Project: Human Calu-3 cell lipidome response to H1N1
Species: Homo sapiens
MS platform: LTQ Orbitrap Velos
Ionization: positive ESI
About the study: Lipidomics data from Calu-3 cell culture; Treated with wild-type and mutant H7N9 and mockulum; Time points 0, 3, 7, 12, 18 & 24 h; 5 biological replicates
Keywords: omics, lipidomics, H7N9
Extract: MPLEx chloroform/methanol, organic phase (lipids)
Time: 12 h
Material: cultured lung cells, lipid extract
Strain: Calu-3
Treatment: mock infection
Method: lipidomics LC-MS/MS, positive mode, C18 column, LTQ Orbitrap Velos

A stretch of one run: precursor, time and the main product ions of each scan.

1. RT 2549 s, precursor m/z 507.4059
mz,intensity
250.3118,29
306.2651,10
427.2702,10
447.2848,15
448.4843,19
449.9219,14
489.4879,100
490.3276,28
495.4167,10
499.1276,10

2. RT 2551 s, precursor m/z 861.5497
mz,intensity
518.6145,68
523.1838,100
655.1896,64
715.4431,44
718.0789,62
735.0767,58
779.5177,44
790.9170,94
829.6959,61
844.6630,71

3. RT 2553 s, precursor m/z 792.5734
mz,intensity
184.0057,100
437.2790,37
449.0681,19
455.1008,18
526.3074,13
609.4222,16
651.7421,31
669.5375,21
733.4279,54
768.3894,30

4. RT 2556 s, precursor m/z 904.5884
mz,intensity
184.0745,11
286.9900,100
295.3352,7
414.0750,7
467.5302,6
575.4315,7
608.7938,7
643.1935,6
819.5150,22
897.0295,7

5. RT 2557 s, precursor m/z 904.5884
mz,intensity
287.0383,71
818.9955,14
819.6705,100
844.8680,20
845.9662,24
846.6007,16
874.6288,19
886.6251,20
896.1199,17
904.5864,89

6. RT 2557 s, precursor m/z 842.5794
mz,intensity
184.0729,56
250.2530,8
262.2523,100
264.2685,11
280.2607,11
500.0899,5
502.5127,6
518.4901,9
562.6411,4
659.6211,5

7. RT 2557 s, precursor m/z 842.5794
mz,intensity
262.2086,93
488.2575,16
500.6016,74
502.5274,18
518.6060,100
670.6902,11
719.2983,11
723.7003,11
768.5504,21
825.1752,28

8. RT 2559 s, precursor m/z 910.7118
mz,intensity
283.0350,24
284.0933,16
627.5674,7
628.6525,11
649.6012,18
650.5668,100
651.6937,11
668.7897,16
684.5068,5
876.1042,4

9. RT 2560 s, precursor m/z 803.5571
mz,intensity
620.6859,62
663.5253,72
682.5333,63
700.6292,82
705.6102,87
744.4207,73
760.3972,100
767.3885,62
773.4121,67
794.0465,80

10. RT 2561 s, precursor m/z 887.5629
mz,intensity
285.0606,36
443.2980,43
531.2255,49
619.2241,36
627.8269,49
802.6963,34
829.4099,59
839.8640,35
843.7501,32
869.8523,100

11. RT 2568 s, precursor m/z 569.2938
mz,intensity
163.0177,2
228.9554,6
269.9585,4
270.9586,4
287.9685,3
401.1063,23
429.1276,2
457.1687,100
510.2698,2
513.2309,11

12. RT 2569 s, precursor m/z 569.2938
mz,intensity
269.9267,1
270.9621,1
428.0919,14
429.1779,21
430.1615,2
457.1718,8
513.2580,100
550.5358,1
551.3896,4

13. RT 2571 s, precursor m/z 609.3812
mz,intensity
104.1068,46
105.1099,9
118.9453,6
184.0728,100
185.0778,15
319.0467,7
459.7932,6
512.2380,6
580.8185,7
591.4622,8

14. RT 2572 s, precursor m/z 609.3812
mz,intensity
355.1129,74
497.2802,40
535.2704,33
549.5598,33
553.5148,62
587.2917,34
591.5968,100
592.5315,33
601.1197,79
606.4225,41

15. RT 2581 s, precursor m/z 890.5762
mz,intensity
286.9490,61
511.4433,17
518.7078,18
628.5972,21
630.0144,17
630.6586,25
842.8325,13
849.1088,17
854.5604,22
872.4528,100

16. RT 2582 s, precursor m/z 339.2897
mz,intensity
95.0657,9
109.0588,7
121.1065,9
135.0755,13
149.0245,6
163.1651,8
247.1535,35
265.2025,55
321.3057,5
339.2872,100

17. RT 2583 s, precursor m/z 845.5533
mz,intensity
264.3249,45
265.3013,32
283.1726,28
503.5815,100
505.3921,64
507.3824,48
521.7409,77
563.4919,52
788.4470,38
827.4756,60

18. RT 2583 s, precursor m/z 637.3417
mz,intensity
184.0730,37
311.1401,21
312.1436,20
338.1958,15
367.2031,25
368.2063,35
375.1125,15
431.1743,71
432.1779,100
582.2432,22

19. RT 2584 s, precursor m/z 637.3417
mz,intensity
296.9846,10
298.0889,10
353.1518,12
354.2433,14
368.2255,13
375.0967,37
376.0979,32
431.1709,74
432.2041,100
582.2992,46

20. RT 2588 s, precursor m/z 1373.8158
mz,intensity
725.6623,100
738.4917,46
791.0753,14
884.5637,45

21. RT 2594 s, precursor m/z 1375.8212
mz,intensity
668.9496,46
675.7017,37
692.6700,32
701.5706,63
885.5345,31
1022.6108,48
1258.9879,52
1357.9646,100
1358.6605,32
1360.7267,56

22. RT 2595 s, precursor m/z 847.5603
mz,intensity
120.9662,53
184.0736,21
211.0045,13
222.0132,100
339.2887,53
389.3062,43
411.2891,24
459.2494,23
509.2625,30
648.4997,16

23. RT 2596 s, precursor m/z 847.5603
mz,intensity
221.9951,22
389.2692,9
459.2626,51
509.3677,100
648.6052,10
699.4154,24
745.8312,11
746.9419,16
829.4020,34
835.4493,9

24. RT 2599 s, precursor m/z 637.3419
mz,intensity
184.0730,6
281.1296,4
311.1401,10
337.1924,6
353.1866,2
367.2030,15
375.1121,8
385.2141,4
431.1744,47
637.3409,100

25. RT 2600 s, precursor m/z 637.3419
mz,intensity
229.0431,7
285.1205,7
297.1076,18
353.1919,30
367.1806,9
375.0930,36
385.2273,4
417.1612,5
431.1646,100
581.2489,10

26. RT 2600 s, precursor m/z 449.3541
mz,intensity
85.0829,13
141.0389,49
142.0868,39
143.1455,10
289.1474,38
290.1182,100
291.1347,85
308.0133,25
309.2017,21
393.1383,7

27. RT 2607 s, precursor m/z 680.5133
mz,intensity
124.9996,1
184.0730,100
185.0767,27
186.0774,13
680.5120,2

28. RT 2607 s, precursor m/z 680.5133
mz,intensity
184.0072,100
184.9854,32
185.9892,16
662.8363,1
663.5115,2

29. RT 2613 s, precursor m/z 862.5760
mz,intensity
237.9644,12
502.5676,13
506.2178,10
520.5031,36
606.2955,19
656.2634,20
663.5724,18
761.9176,12
844.7106,100
845.6370,15

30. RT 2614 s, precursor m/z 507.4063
mz,intensity
250.9230,53
254.0273,44
273.2747,64
297.3144,56
323.1834,61
405.1924,39
431.2567,100
452.1913,40
463.5257,31
489.2813,57
